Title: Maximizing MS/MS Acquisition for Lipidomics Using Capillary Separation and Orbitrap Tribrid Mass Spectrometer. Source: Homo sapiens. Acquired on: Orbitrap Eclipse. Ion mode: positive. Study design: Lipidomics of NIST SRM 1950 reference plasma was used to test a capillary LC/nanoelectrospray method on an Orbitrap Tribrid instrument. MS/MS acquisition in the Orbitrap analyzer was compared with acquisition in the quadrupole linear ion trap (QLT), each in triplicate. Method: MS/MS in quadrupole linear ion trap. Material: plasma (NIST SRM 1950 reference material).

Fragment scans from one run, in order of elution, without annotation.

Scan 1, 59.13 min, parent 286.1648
# ++++ (>50%)
144.9470,162.8511,218.9881
# +++ (15-50%)
57.0071,71.0180,84.9661,98.9730,160.9820,170.9591,217.0580,244.9510,262.9501
# ++ (4-15%)
108.8811,124.0341,125.0280,153.1360,159.9950,172.9440,189.2220,244.1371,268.2520,270.0370

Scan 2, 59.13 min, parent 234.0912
# ++++ (>50%)
155.0220,173.0690,217.0990
# +++ (15-50%)
88.9831,234.0950
# ++ (4-15%)
54.9790,56.9801,70.9940,83.0800,84.9160,93.0050,98.9700,101.0921,129.0061,147.1200,156.9731,198.9850,216.2570
# + (<4%)
68.9781,97.0870,113.9770,178.1971

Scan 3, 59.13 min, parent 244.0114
# ++++ (>50%)
54.9680,83.0041,159.9480
# +++ (15-50%)
72.9670,112.0070,216.1160
# ++ (4-15%)
84.8921,116.0060,116.9340,129.9360,131.9850,133.8720,157.9681,188.1520,198.1071,225.9590
# + (<4%)
56.9550,57.9230,113.0181,161.9520,169.9841,180.1121

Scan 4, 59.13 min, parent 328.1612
# ++++ (>50%)
221.1090,239.0251
# +++ (15-50%)
98.9930,225.0020
# ++ (4-15%)
73.0310,90.9970,227.1760,238.1581
# + (<4%)
56.9871,95.0891,97.0500,129.1011,139.0530,164.8620,201.9290,223.1600,228.8570,230.1851,234.1311,251.9500,255.8031,275.1800

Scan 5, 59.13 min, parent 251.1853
# ++++ (>50%)
58.9970,196.1020,235.1180
# +++ (15-50%)
56.9330,59.9500,101.0911,121.0191,148.8820,149.9990,208.0260,224.0531,229.0020
# ++ (4-15%)
87.0761,95.9600,98.8930,105.0111,119.9631,152.0611,192.0130,207.2580,215.8730,234.0571

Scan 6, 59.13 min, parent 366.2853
# ++++ (>50%)
56.9200,100.9400
# +++ (15-50%)
58.9290,99.0340,115.0411
# ++ (4-15%)
59.9950,97.0590,121.0271,131.0310,156.1631,156.9310,173.0520,198.0620,202.8250,211.0560,239.7540,268.2431,289.2941,308.8000,318.8530,324.3000,348.3521

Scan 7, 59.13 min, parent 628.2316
# ++++ (>50%)
221.0190,224.7880,225.1540,229.0820,239.0220,241.0760
# +++ (15-50%)
167.0331,222.9481,224.0901,228.0040,240.1290,242.0361,283.0920,295.0320,296.0540,296.9300,298.2901,301.0300,371.2360,486.2960,496.7511,528.2170

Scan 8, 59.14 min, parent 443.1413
# ++++ (>50%)
203.1290
# +++ (15-50%)
139.1230,185.0871
# ++ (4-15%)
56.9681,71.0560,121.1131,239.0040,240.0051
# + (<4%)
72.9790,97.0890,148.9721,167.1030,167.9980,221.0970,222.0500,299.1990,300.0171,314.9391,315.3021,356.0750

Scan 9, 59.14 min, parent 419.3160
# ++++ (>50%)
171.1540,172.0910
# +++ (15-50%)
56.9471,71.0030,149.9510,151.0040
# ++ (4-15%)
72.8900,84.9620,86.0470,109.0931,148.8370,201.0950,252.8351,307.2700,319.9980,321.2060,377.3790,403.1131
# + (<4%)
104.9450,127.1480,169.1360,247.1401

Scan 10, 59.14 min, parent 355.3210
# ++++ (>50%)
72.9741,91.0321,284.9890
# ++ (4-15%)
57.0031,95.0440,268.9110,269.2180
# + (<4%)
70.9740,75.0660,85.0240,92.9830,103.0450,112.9561,135.1450,150.9490,199.0791,220.1711,238.1700,279.2260,281.1920,302.9560,307.1270

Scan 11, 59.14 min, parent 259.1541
# ++++ (>50%)
111.0030,158.9541,213.1490,214.9840
# +++ (15-50%)
57.0490,72.9140,83.0211,98.9971,101.0100,129.0271,133.0601,135.1500,141.1440,156.9760,160.9601,163.0781,166.8261,168.9910,176.9290,185.0321,223.0511,241.2380

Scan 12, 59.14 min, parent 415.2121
# ++++ (>50%)
73.0290,91.0090,119.1060,344.7760,345.1710
# ++ (4-15%)
102.9491,202.8990,213.1081,225.0920,229.1130,246.0711,274.2310,286.3091,314.1460,338.1400,344.3110,387.4301,397.1781,398.9420
# + (<4%)
140.9040,243.1051,329.1300

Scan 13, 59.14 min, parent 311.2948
# ++++ (>50%)
221.0750,239.0080
# +++ (15-50%)
73.0321,91.0980,225.0560
# ++ (4-15%)
56.9640,227.1520
# + (<4%)
58.9080,69.0030,71.0030,74.9630,83.0930,95.0400,97.0300,109.1181,111.1031,151.1771,169.0490,223.0281,229.0391,237.0290,242.9771

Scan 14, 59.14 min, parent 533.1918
# ++++ (>50%)
220.9950,222.0550,225.0210,239.1241,239.9900
# +++ (15-50%)
149.0470,166.9040,225.9660,295.0460,299.1740,299.8580,300.2450,355.1371
# ++ (4-15%)
72.9901,91.0350,150.0511,213.9280,226.8350,265.9661,356.0160,370.3560,393.2740

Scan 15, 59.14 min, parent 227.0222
# ++++ (>50%)
100.0760
# +++ (15-50%)
68.9731,107.9970
# ++ (4-15%)
54.9991,83.0450,95.0320,101.0900,114.0451,114.9790,150.9820
# + (<4%)
56.9530,67.0141,72.9580,96.9370,105.0540,109.0741,113.0990,122.9130,128.9760,147.0321,158.9240,183.0811

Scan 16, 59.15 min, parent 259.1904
# ++++ (>50%)
113.0510
# +++ (15-50%)
54.9230
# ++ (4-15%)
57.0110,69.0710,100.9820,111.1340,138.1071,160.9631,162.0721,165.0220,203.0400,207.0630,213.9480,225.1320,231.9230,241.9310
# + (<4%)
42.9021,74.0931,96.9811,129.0550,168.0690,216.1860

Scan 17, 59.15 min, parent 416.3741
# ++++ (>50%)
111.0300,119.1481,129.0370
# +++ (15-50%)
73.0210,80.9970,85.9620,111.9461,127.0960,147.1490,151.0851,167.1661,212.9930,216.1941,245.1861,255.1301,268.8981,273.9340,275.1740,299.2520,345.0751,345.9281,371.0780

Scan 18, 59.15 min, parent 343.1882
# ++++ (>50%)
105.0751,162.9861
# +++ (15-50%)
56.9401,72.9881,202.1601,220.0760
# ++ (4-15%)
82.9501,93.0020,98.9990,100.9751,144.9440,157.0080,187.0680,189.1761,201.8450,226.9371,271.1121,279.1440,283.0400,325.3501,326.8580,327.1880

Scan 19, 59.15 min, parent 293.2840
# ++++ (>50%)
101.0061
# ++ (4-15%)
56.9131,58.9870,69.0320,71.0441,83.0511,92.9300,121.0720,123.1670,135.1340,149.0930,208.9791,237.2430
# + (<4%)
171.0921,175.1241,181.0280,193.0121,195.1761,197.1160,202.1961,222.0380,257.2761

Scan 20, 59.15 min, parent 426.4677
# ++++ (>50%)
228.9080,229.2150,271.0380
# +++ (15-50%)
101.0350,210.1580,210.9161,349.0271,408.2700
# ++ (4-15%)
81.0020,157.1250,192.0630,231.2941,261.2430,273.2261,309.2990,316.3350,360.9691,365.8200,366.2760,382.0470,385.4040,409.2170

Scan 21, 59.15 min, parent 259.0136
# ++++ (>50%)
111.0510,129.0890,158.9900,214.9290
# +++ (15-50%)
54.9491,69.0280,95.0810,98.9800,101.0070,105.0601,114.9340,122.9871,135.1400,140.8721,145.1341,166.9380,175.0160,177.0930,203.0851,213.1610,231.0831,241.0520

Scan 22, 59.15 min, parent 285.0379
# ++++ (>50%)
99.0410,142.0630,143.0800,144.1051,159.9490
# +++ (15-50%)
70.9980,88.0570,89.0410,109.1060,125.0061,160.9670,163.0560,171.9931,215.9620,244.1000,267.1510,268.9181
# ++ (4-15%)
97.0500,187.9901,223.1330,225.9860,270.8820

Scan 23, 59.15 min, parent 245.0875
# ++++ (>50%)
161.0020,162.9180
# +++ (15-50%)
54.9581,83.0460,83.9900,99.0030,144.8260,145.1320,178.9130,204.1020,217.0780,219.0210,222.0240
# ++ (4-15%)
57.0370,66.9881,73.0200,86.0260,159.0331,161.7980,170.9910,216.7730,227.0950

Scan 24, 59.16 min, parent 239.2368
# ++++ (>50%)
91.0381,221.0870
# +++ (15-50%)
56.9400,73.0140,88.9810,95.0270,105.0320,123.1440,149.0620
# ++ (4-15%)
59.0230,80.9680,83.0601,84.9910,97.0361,106.9640,121.0470,133.0330,137.1790,147.0591,162.9420,165.1251,211.1541

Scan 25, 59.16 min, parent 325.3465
# ++++ (>50%)
57.0160,85.0661
# +++ (15-50%)
71.0920,81.0300,82.9820,86.0070,95.0700,97.0120,101.0241,114.9931,119.1210,123.0360,125.0911,136.9370,149.1260,215.1510,223.0860,242.9621,262.0500,289.2420,296.9420,307.1580

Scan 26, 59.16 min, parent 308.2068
# ++++ (>50%)
101.1400
# +++ (15-50%)
58.9271,72.9630,89.1160,98.9920,115.0290,117.1350,121.0131,290.1860
# ++ (4-15%)
87.0461,94.9971,122.0710,148.8220,157.1280,158.8391,207.2590,214.1160,218.1781,221.9661,249.0310,273.0030,291.1301

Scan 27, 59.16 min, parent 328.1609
# ++++ (>50%)
98.9290
# ++ (4-15%)
128.9900,175.0311,177.0710,222.0070,239.0770,239.8010,240.1470
# + (<4%)
83.0400,84.9711,91.0990,139.0121,180.9600,187.1230,211.0950,221.0380,225.0981,226.1380,244.9531,267.0201,269.1560,300.9840

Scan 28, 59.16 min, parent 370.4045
# ++++ (>50%)
149.0270,167.0401,299.9481
# +++ (15-50%)
149.9840,168.0210,298.9940,328.1050
# ++ (4-15%)
74.0021,90.9440,151.0261,224.9400,281.1481,281.9960,283.8430
# + (<4%)
56.9100,83.0900,120.9490,169.9841,227.1030,298.0940,304.3020,327.1260

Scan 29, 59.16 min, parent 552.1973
# ++++ (>50%)
221.1221,223.0650,239.0090,241.0320,371.1230
# +++ (15-50%)
149.0600,166.9730,222.2121,224.9760,225.8960,227.0350,240.0920,295.0870,297.0450,299.0481,300.0370,301.0991,355.0740,369.0070
# ++ (4-15%)
72.9550,296.0941,357.0810

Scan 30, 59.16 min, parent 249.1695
# ++++ (>50%)
57.0170,161.1150,193.1190
# +++ (15-50%)
58.9920,86.0230,118.0831
# ++ (4-15%)
69.0020,80.9390,95.0400,108.9990,123.0101,135.0150,137.0871,144.9220,149.1740,151.1271,160.1310,175.0541,189.1080,203.2270,230.9010,231.2200

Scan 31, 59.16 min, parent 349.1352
# ++++ (>50%)
147.0930,228.9191
# +++ (15-50%)
148.9740
# ++ (4-15%)
58.9880,85.0040,99.0170,121.0080,161.1041,173.1221,242.9011,247.1801,260.9711
# + (<4%)
100.0330,112.9011,115.0900,119.0830,124.9340,157.0030,195.1080,249.2980,271.9130,331.9760

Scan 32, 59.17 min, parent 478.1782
# ++++ (>50%)
223.1130,224.9350,226.9120,239.0571,240.9480,297.1000,371.1050
# +++ (15-50%)
148.9940,167.0891,168.9920,221.0591,225.9870,240.0670,295.1460,295.9210,299.1230,301.0830,355.0600,357.1660,369.1750
# ++ (4-15%)
168.0420,314.9300

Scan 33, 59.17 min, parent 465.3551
# ++++ (>50%)
360.9740,362.0330,432.1440
# +++ (15-50%)
73.0311,148.8830,343.2380
# ++ (4-15%)
73.9260,90.9060,167.0240,169.0640,224.0860,285.9061,287.8690,304.7350,325.8461,344.1380,353.0710,359.9320,423.3481,429.8930,447.0520,447.4451

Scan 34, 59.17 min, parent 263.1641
# ++++ (>50%)
100.9141,109.1400,162.9870,216.8561
# +++ (15-50%)
56.9910,81.0421,93.0801,95.0680,107.0131,119.0770,121.0140,135.0950,145.1530,146.9091,149.1610,160.9170,179.0190,189.0121,203.1380,206.9880,234.8420,245.3080

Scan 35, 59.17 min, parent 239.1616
# ++++ (>50%)
91.0680,222.1490
# +++ (15-50%)
44.9180,54.9340,56.9291,73.0120,74.0710,81.1170,95.0200,105.1220,109.0810,158.0990
# ++ (4-15%)
45.9401,59.0300,98.0951,102.8960,155.8060,183.9651,194.1530,197.1400,210.7791,214.8861

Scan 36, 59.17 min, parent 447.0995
# ++++ (>50%)
149.0291,360.9810
# +++ (15-50%)
57.0010,73.0531,85.0891,90.9460,98.9841,358.9601
# ++ (4-15%)
100.0400,166.9480,223.0210,225.1320,227.0730,343.0330,344.3920,359.7980,360.3820
# + (<4%)
75.0300,93.0851,163.8980,215.9881,326.9501

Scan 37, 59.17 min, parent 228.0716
# ++++ (>50%)
54.9821
# +++ (15-50%)
55.9720,59.9820,72.9871,83.1040,84.0970
# ++ (4-15%)
56.9240,70.8981,74.0380,88.0200,95.1260,108.0180,123.0001,151.0560,200.0301,210.0471
# + (<4%)
69.0131,80.9870,122.1170,168.0850,170.9660,217.9441

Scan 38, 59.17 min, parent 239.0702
# ++++ (>50%)
91.0950,221.1220
# +++ (15-50%)
44.9171,57.0090,72.9600,88.9950,105.0380,123.0171
# ++ (4-15%)
55.0551,58.8890,81.0080,93.0071,95.0311,109.0640,119.1350,121.0890,133.0710,141.1410,163.1180,165.1500,183.0741,197.0981

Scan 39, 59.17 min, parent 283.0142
# ++++ (>50%)
142.0401
# +++ (15-50%)
88.1121
# ++ (4-15%)
54.9291

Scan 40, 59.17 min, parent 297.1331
# ++++ (>50%)
227.0331
# +++ (15-50%)
54.9280,56.9660,73.0051,91.0600,92.9670,225.0220,225.9440,283.0531
# ++ (4-15%)
69.0220,71.0650,75.0030,80.9851,83.0080,95.0651,97.0550,99.0750,111.1121,228.8670,229.1881,267.0440,281.0740

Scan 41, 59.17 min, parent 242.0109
# ++++ (>50%)
86.0461,126.0571,157.8611,215.9810
# +++ (15-50%)
56.9410,88.0990,114.1520,159.9641,178.0720,213.8891,234.1580
# ++ (4-15%)
70.9900,84.0940,95.0720,100.0430,123.0180,136.8390,168.8950,175.7990,176.1140,223.9971,225.0960

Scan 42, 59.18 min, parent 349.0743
# ++++ (>50%)
147.0440,228.9841
# +++ (15-50%)
99.0260,148.9921,271.0350
# ++ (4-15%)
97.0451,100.1330,121.0120,132.9550,159.0070,169.0391,180.9150,191.1111,211.0040,231.1990,251.1120,253.1340,281.1680,289.1870,303.0040,303.3470,320.9160

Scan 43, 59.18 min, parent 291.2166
# ++++ (>50%)
56.9021,59.0150,273.1311
# +++ (15-50%)
80.9510,83.1161,87.0451,95.0190,96.9310,98.9351,100.9120,105.1071,123.1510,148.8971,166.0220,178.9100,193.1460,213.1141,221.1831,231.0200,235.0370,249.0740
# ++ (4-15%)
89.0240

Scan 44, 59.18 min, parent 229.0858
# ++++ (>50%)
100.0041
# +++ (15-50%)
55.0130,69.0780,108.0250,113.9991
# ++ (4-15%)
56.9270,73.0270,83.0171,88.0950,100.9570,115.0370,151.0420
# + (<4%)
67.0110,70.9720,93.0730,95.0490,97.0950,109.0850,123.1510,155.0091,183.0370,201.1541

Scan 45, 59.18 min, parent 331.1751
# ++++ (>50%)
99.0011
# ++ (4-15%)
54.9170,72.9801,90.9580,92.0150,95.0420,107.9790,149.1080,175.1411,176.9560,215.0580,228.8401,250.0260,270.9660
# + (<4%)
56.8951,82.9950,111.1370,116.9981,161.0521,229.1790,284.9070,285.2680

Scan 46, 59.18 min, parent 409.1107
# ++++ (>50%)
228.9460,229.8821,272.0201,291.7550,400.9061
# +++ (15-50%)
56.9851,101.0390,151.0881,206.0201,211.1450,218.9661,220.1010,231.7730,233.0821,258.8981,268.8810,270.8230,290.2740,297.2220,312.9290,364.3771,392.1241

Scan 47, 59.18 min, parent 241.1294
# ++++ (>50%)
54.9340,57.0040,69.0420,71.0290,83.0790,84.9860,97.0781,105.1230,108.9990,196.9960
# +++ (15-50%)
72.9881,91.1210,106.9560,111.1210,121.1140,123.1410,125.1151,135.1330,177.0530,184.9670,198.9991,223.1890

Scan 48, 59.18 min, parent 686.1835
# ++++ (>50%)
299.0200,356.9550,358.9880,429.0871,431.1050
# +++ (15-50%)
72.9710,90.9990,167.0631,223.1900,225.1550,241.0250,285.2290,301.1910,343.1170,354.8210,355.1630,360.3850,360.8510,361.2090,421.0000,429.8560,535.1370

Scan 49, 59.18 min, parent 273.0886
# ++++ (>50%)
255.0701
# +++ (15-50%)
68.9651,81.0620,82.9900,104.9551,109.0270,137.1600,149.1130,161.0981,199.2281,203.1590,215.0281,218.8930,227.1401
# ++ (4-15%)
54.9911,71.1010,111.0590,122.9990,158.9580,177.0951,184.9310,201.0580

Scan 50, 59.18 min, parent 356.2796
# ++++ (>50%)
72.9881,91.1111,286.0560
# +++ (15-50%)
56.9320,74.0500,92.0331,161.0210,249.0251,356.2830
# ++ (4-15%)
68.9870,87.0411,110.0240,125.1111,142.1110,253.0311,268.9870,269.7130,270.0660,284.9770,303.3240,321.2180,337.9540

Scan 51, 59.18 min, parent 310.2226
# ++++ (>50%)
58.9400,101.0831
# +++ (15-50%)
57.0730,265.2320
# ++ (4-15%)
84.9971,86.9770,96.9490,123.0010,133.0351,137.9080,141.9270,162.9830,179.1531,180.9460,188.2201,191.8450,205.0430,206.2211,209.2021,255.8831,268.1181,293.1150

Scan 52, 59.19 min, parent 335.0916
# ++++ (>50%)
121.0320,148.9220,240.9691
# +++ (15-50%)
84.9510,236.9070,289.2821
# ++ (4-15%)
70.9390,82.8750,85.9180,97.0850,118.9610,133.1020,135.1021,153.0570,221.9570,233.1651,246.9920,256.0670,261.0891,275.3000,279.1170,317.1790

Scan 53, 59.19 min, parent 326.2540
# ++++ (>50%)
58.9860
# +++ (15-50%)
56.9011,71.0720,85.0940,88.0770,121.0681,183.2060
# ++ (4-15%)
89.0921,95.0340,99.9140,109.0430,117.1280,141.9731,164.1120,165.0990,175.0501,242.1590,264.8771,279.1890,283.9430,290.9661,307.9991

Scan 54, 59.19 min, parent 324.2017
# ++++ (>50%)
59.0250,115.0090
# +++ (15-50%)
56.8971,85.8890,87.0021,98.9950,163.9640,165.9620,182.9101,195.0841,210.8350,239.8700,251.8820,258.0521,283.2640
# ++ (4-15%)
113.0951,133.0470,149.1100,223.9480,228.8791,255.0091,281.8610

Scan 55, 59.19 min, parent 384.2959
# ++++ (>50%)
59.0211
# +++ (15-50%)
117.0530,328.0150
# ++ (4-15%)
56.9991,78.9990,81.9390,112.9591,122.9760,142.1720,207.1711,210.0010,227.1090,239.0111,242.8971,261.0540,262.8750,281.1820,285.2460,298.1930,312.9390,349.0940,367.1440

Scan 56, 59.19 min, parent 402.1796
# ++++ (>50%)
99.0770,225.0110,225.8911,296.1430
# +++ (15-50%)
100.0660,148.9751,171.1801,221.1830,222.1490,239.1540,240.1310,299.9731,314.1681
# ++ (4-15%)
73.0800,150.0500,166.9270,167.8880,185.0430,227.0060,227.9940,295.0220,299.1060

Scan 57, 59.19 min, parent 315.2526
# ++++ (>50%)
91.0500,121.0790,139.0710,203.1780,226.1320
# +++ (15-50%)
56.9650,70.9670,81.0691,82.0880,91.9731,93.0320,149.0930,149.9430,185.0641,225.0070,227.1490
# ++ (4-15%)
69.0730,105.0120,111.1200,151.0460,159.1101,255.0780

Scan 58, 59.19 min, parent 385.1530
# ++++ (>50%)
224.9680,226.9901
# +++ (15-50%)
72.9740,91.0600,148.9681,166.9900,221.1200,223.1420,225.9760,239.1541,239.9930,240.8081,241.1890,246.0550,297.0990,298.0550,298.8970,301.1330
# ++ (4-15%)
150.9840,169.0530,222.1440,229.1480

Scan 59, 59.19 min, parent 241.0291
# ++++ (>50%)
54.9180,69.1020,83.0910,95.0681
# +++ (15-50%)
71.0560,81.0511,85.0921,91.0821,93.0241,97.0911,100.1020,105.0030,107.0381,111.1520,121.0820,139.0600,148.8630,159.0240,205.1030,213.0040,222.9531,223.2650

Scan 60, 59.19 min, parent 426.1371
# ++++ (>50%)
228.9120,270.9850
# +++ (15-50%)
99.0930,101.0610,210.1211
# ++ (4-15%)
57.9990,58.9801,84.0700,110.9780,128.0451,141.9671,203.0600,230.7390,310.8251,313.0161,324.8711,357.6920,366.2750,367.2830,376.2120,407.8510,408.4891

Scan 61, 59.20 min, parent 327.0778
# ++++ (>50%)
220.9840,238.9951
# +++ (15-50%)
99.0720,225.0200
# ++ (4-15%)
57.0200,72.9840,91.0301,234.0420
# + (<4%)
69.0100,70.9320,84.9690,113.1001,129.1411,149.1460,154.1840,172.1651,210.7831,218.1620,227.0460,237.9351,239.8001,284.2691

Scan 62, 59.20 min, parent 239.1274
# ++++ (>50%)
73.0571,91.0571,105.0040,221.1230
# +++ (15-50%)
44.9141,56.9170,69.0531,81.0480,89.0330,123.0520,133.1281,211.0491
# ++ (4-15%)
59.0420,83.0230,95.1161,97.0461,109.0781,148.9820,163.0541,175.1111,179.0510,216.1211

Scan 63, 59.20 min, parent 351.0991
# ++++ (>50%)
228.0521
# +++ (15-50%)
56.8990,58.9480,133.1481,134.0801,150.9330,249.2701,262.9500,290.9521,293.1260,322.8330,324.1410,332.9520
# ++ (4-15%)
98.8980,108.9340,164.0080,189.0660,211.1661,242.8080,251.0190,305.2171,307.0050
